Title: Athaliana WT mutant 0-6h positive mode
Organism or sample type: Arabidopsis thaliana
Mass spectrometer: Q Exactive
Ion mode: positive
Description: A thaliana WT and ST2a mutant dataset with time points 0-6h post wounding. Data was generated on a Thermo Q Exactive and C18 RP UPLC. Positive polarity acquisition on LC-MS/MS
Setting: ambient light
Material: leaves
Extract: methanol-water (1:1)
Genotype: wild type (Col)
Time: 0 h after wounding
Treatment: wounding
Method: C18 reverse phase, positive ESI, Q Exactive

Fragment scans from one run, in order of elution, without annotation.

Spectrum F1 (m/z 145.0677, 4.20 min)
[60.987, 11]; [62.930, 6]; [75.027, 19]; [78.998, 13]
[84.960, 5]; [93.037, 35]; [97.008, 30]; [99.004, 4]
[121.966, 7]; [122.019, 100]; [145.068, 7]

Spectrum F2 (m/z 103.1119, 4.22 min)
[53.003, 5]; [56.965, 4]; [58.961, 4]; [60.045, 100]
[61.011, 15]; [61.040, 36]; [71.030, 9]; [80.035, 12]
[82.014, 10]; [84.960, 4]; [100.025, 14]

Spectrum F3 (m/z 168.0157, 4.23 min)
[56.965, 11]; [84.960, 100]; [85.964, 20]; [102.971, 16]
[117.040, 7]; [120.981, 3]; [121.994, 3]; [126.066, 4]
[126.077, 16]; [145.034, 6]

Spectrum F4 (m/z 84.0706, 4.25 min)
[53.003, 100]; [53.998, 13]; [54.011, 5]; [56.050, 8]
[67.990, 23]

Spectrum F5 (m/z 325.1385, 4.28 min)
[56.965, 7]; [75.027, 42]; [77.042, 4]; [84.960, 7]
[91.055, 4]; [93.037, 85]; [98.976, 5]; [118.065, 11]
[143.118, 4]; [146.060, 100]; [187.039, 5]; [188.043, 4]
[218.264, 6]; [284.074, 4]

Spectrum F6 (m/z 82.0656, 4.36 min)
[53.003, 100]; [53.998, 11]; [54.011, 7]; [61.069, 3]
[62.078, 3]; [67.990, 29]; [71.030, 12]; [72.097, 4]
[78.009, 4]; [82.066, 9]

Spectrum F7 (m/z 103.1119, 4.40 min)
[53.003, 5]; [54.006, 3]; [58.961, 4]; [60.045, 100]
[61.040, 29]; [71.030, 10]; [80.035, 13]; [82.014, 15]
[95.050, 4]; [100.025, 21]

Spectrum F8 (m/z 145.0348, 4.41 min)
[60.987, 12]; [62.930, 7]; [75.027, 17]; [78.998, 15]
[84.960, 3]; [86.061, 3]; [93.037, 35]; [97.008, 33]
[99.004, 4]; [121.966, 12]; [122.019, 100]

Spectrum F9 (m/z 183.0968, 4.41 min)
[55.935, 3]; [56.943, 63]; [72.938, 30]; [74.953, 4]
[90.948, 8]; [97.969, 8]; [99.004, 18]; [113.964, 100]
[131.974, 23]; [141.959, 19]; [159.969, 14]

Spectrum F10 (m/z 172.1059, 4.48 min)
[56.965, 7]; [98.976, 30]; [99.090, 4]; [109.075, 21]
[116.986, 11]; [119.018, 3]; [126.101, 100]; [128.023, 3]
[140.041, 5]; [149.046, 6]; [152.986, 3]; [158.996, 11]

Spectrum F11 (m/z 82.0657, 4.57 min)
[53.003, 100]; [53.998, 11]; [54.011, 4]; [62.025, 10]
[67.042, 4]; [67.990, 15]; [71.030, 15]; [82.066, 7]

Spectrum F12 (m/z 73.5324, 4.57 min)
[51.756, 17]; [55.055, 22]; [56.050, 100]; [56.058, 74]
[57.034, 50]; [59.309, 19]; [60.258, 16]; [71.417, 18]
